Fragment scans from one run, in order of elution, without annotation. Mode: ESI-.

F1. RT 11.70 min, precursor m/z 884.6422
#mass/charge|rel. int.
277.2179|1000
339.3281|390
305.2511|198
301.7067|186
702.5535|131
61.9876|127
279.2336|113
78.9582|111
168.0426|92
311.2952|68
146.8455|67
328.9953|54
245.1815|49

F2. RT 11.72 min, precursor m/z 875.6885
#mass/charge|rel. int.
78.9581|1000
168.0427|827
815.6663|346
60.9454|152
702.9709|108
143.8913|62
546.0184|59
301.9798|55
399.2853|53
149.1639|51
500.4577|50
86.0194|45
60.9421|44

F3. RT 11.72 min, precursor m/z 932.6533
#mass/charge|rel. int.
932.6514|1000
96.9592|807
301.7090|184
707.6175|120
707.4843|106
663.4187|93
702.7767|74
904.2917|66
505.6792|65
326.1759|61

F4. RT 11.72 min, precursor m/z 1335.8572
#mass/charge|rel. int.
215.1645|1000
113.0239|937
215.1912|638
179.0556|625
101.0234|499
161.0448|313
646.6153|245
390.3716|237
970.7234|225
1335.8488|217
119.0340|212
808.6757|208
154.0513|183
221.0663|163

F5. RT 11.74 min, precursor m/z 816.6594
#mass/charge|rel. int.
59.0128|1000
89.0234|764
281.2491|374
78.9581|361
168.0426|321
71.0126|321
101.0234|313
396.3501|310
119.0341|283
295.3000|224
113.0237|208
702.1834|140
816.6650|115
60.9429|115

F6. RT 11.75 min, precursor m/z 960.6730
#mass/charge|rel. int.
365.3429|1000
327.2325|717
283.2449|198
701.5439|197
78.9579|191
168.0427|145
224.0697|98
565.3521|95
642.7538|94
115.9207|93
480.7653|92

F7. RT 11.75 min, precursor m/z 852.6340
#mass/charge|rel. int.
89.0233|1000
119.0341|458
701.5504|403
101.0237|397
60.9388|382
71.0128|359
396.3510|345
213.0159|250
78.9579|245
113.0236|194
547.2870|189
278.8644|188
60.9419|188
261.8414|187

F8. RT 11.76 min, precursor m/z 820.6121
#mass/charge|rel. int.
269.2488|1000
255.2330|836
283.2652|400
297.2803|398
60.9436|240
339.3265|179
701.4713|153
152.9949|150
301.2180|131
78.9579|125
227.2007|115
749.7296|111
208.2264|105
63.0900|99

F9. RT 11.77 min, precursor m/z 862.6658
#mass/charge|rel. int.
60.9430|1000
701.8577|971
213.0152|808
225.2871|565
432.0735|500
295.8879|442
60.0138|386

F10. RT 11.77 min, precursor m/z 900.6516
#mass/charge|rel. int.
365.3425|1000
327.2328|497
283.2431|307
78.9581|191
224.0706|90
701.8309|86
168.0427|79
590.4184|74
229.1965|69
112.9852|66
701.9474|59
778.6965|54
111.0048|48
220.2366|44

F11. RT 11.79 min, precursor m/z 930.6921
#mass/charge|rel. int.
89.0234|1000
101.0235|516
71.0128|476
119.0341|314
113.0237|274
179.0558|234
701.5141|174
161.0460|156
143.0345|108
112.9852|107
603.6963|101
85.0285|97
131.0354|90
142.1048|85

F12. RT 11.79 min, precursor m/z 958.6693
#mass/charge|rel. int.
958.6675|1000
96.9590|735
702.4808|107
103.9473|77
540.2824|76
595.7881|72
90.8763|59

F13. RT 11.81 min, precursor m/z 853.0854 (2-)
#mass/charge|rel. int.
853.0884|1000
816.6588|56
396.3434|48
297.2762|33
301.6561|31
701.8920|22
349.2730|21
152.9951|21
410.3585|17
817.6633|17
122.2195|12
278.5837|12

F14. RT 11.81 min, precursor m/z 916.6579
#mass/charge|rel. int.
916.6558|1000
96.9591|668
701.9473|92
551.0525|59
174.0653|55
372.1107|52
638.2067|52
134.8820|51
189.7977|49

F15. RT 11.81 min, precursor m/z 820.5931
#mass/charge|rel. int.
311.2966|1000
329.2492|909
282.2518|641
281.2480|563
255.2324|538
269.2493|517
283.2635|446
78.9581|398
60.9389|276
285.2598|272
301.2188|232
59.0129|198
196.0387|187
152.9952|186

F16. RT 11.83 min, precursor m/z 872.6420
#mass/charge|rel. int.
279.2333|1000
325.3131|545
78.9580|203
307.2666|173
60.9450|153
267.2348|96
309.2805|96
701.3252|94
168.0427|93
60.9419|89
281.2464|84
158.8720|82
439.0290|78
236.0582|77

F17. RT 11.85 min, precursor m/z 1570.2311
#mass/charge|rel. int.
349.2754|1000
350.2790|165
796.5910|82
464.3172|54
797.5986|43
446.3011|25
301.6609|23
140.0110|21

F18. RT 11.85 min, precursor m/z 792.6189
#mass/charge|rel. int.
255.2334|1000
283.2639|256
359.2965|207
329.2490|188
78.9579|134
732.5931|86
140.0112|79
60.9403|74
285.2609|72
152.9953|70
59.0128|61
765.5752|47
701.5687|45
354.3846|42

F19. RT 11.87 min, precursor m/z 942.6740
#mass/charge|rel. int.
942.6711|1000
96.9592|871
702.3723|147
104.0761|65
520.7825|64
913.7817|57
423.2211|54
174.0766|53
120.8709|53
669.9941|53
139.1644|52
414.5047|52

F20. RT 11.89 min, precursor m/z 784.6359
#mass/charge|rel. int.
78.9581|1000
59.0128|866
89.0234|597
168.0425|440
101.0235|387
71.0127|346
307.2650|345
281.2501|256
784.6374|234
60.9431|196
113.0238|193
119.0343|187
335.2984|176
301.7047|175

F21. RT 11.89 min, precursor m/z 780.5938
#mass/charge|rel. int.
331.2646|1000
78.9580|142
466.3291|131
706.4575|100
303.2333|75
60.9453|74
59.0128|71
160.8417|63
60.9485|62
140.0100|54
448.3265|47
346.9290|44
57.0841|43
529.6460|43

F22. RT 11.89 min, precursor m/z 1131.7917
#mass/charge|rel. int.
290.0887|1000
87.0077|618
1131.7828|135
113.0237|109
142.0504|101
126.0553|101
83.0129|64
100.0396|63
101.0234|58
138.0559|57
704.9791|55
89.0234|48
170.0454|41
119.0339|37

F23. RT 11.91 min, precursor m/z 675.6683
#mass/charge|rel. int.
675.6675|1000
215.0423|196
215.0163|45
301.7035|35
60.9295|33
334.8285|15
51.9336|13

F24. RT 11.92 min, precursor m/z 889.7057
#mass/charge|rel. int.
78.9581|1000
168.0427|886
96.9592|843
829.6837|405
61.9874|290
118.8515|68
517.6312|68
317.9981|66
182.0179|66

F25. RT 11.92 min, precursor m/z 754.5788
#mass/charge|rel. int.
281.2491|1000
309.2802|866
160.8416|490
78.9581|137
335.2951|129
307.2648|100
140.0111|92
60.9402|70
281.2842|52
255.2320|45
279.2328|37
754.5782|35
196.0379|32
168.8935|24

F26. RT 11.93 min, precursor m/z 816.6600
#mass/charge|rel. int.
59.0128|1000
89.0234|987
71.0129|468
101.0234|435
410.3619|384
119.0341|287
60.9439|264
113.0234|180
701.4319|155
309.3166|128
179.0551|117
421.3858|100
161.0458|93

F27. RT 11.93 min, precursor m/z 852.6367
#mass/charge|rel. int.
89.0234|1000
60.9453|460
701.0726|450
101.0235|441
213.0148|384
119.0339|343
410.3634|272
78.9577|269
71.0129|266
527.1796|249
113.0232|231
298.2779|228

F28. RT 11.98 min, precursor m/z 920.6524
#mass/charge|rel. int.
96.9590|1000
920.6504|989
301.7087|183
702.8843|125
360.2176|87
525.7083|79

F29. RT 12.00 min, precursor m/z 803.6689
#mass/charge|rel. int.
78.9581|1000
168.0426|784
255.2347|80
256.2368|63
281.2508|54
60.9460|44
152.9955|43
703.7390|32
257.2408|32
279.2347|29
283.2653|29
339.3234|25
282.2528|24
144.1375|24

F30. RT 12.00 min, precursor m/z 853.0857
#mass/charge|rel. int.
281.2493|1000
853.0871|830
255.2341|268
363.3289|254
78.9581|211
301.7093|161
60.9399|160
337.3102|155
152.9953|127
309.2816|116
213.0150|107
61.9874|88
282.2515|79
297.2794|78

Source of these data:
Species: Danio rerio
Mass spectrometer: Thermo Q Exactive HF-X Orbitrap
Sample: time: 4 weeks; genotype: tango2 mutant; material: muscle; method: reversed phase C18, positive/negative switching, lipidomics; chromatography: Reversed phase; ACQUITY UPLC BEH C18 (100 x 2.1mm,1.7um)
Title: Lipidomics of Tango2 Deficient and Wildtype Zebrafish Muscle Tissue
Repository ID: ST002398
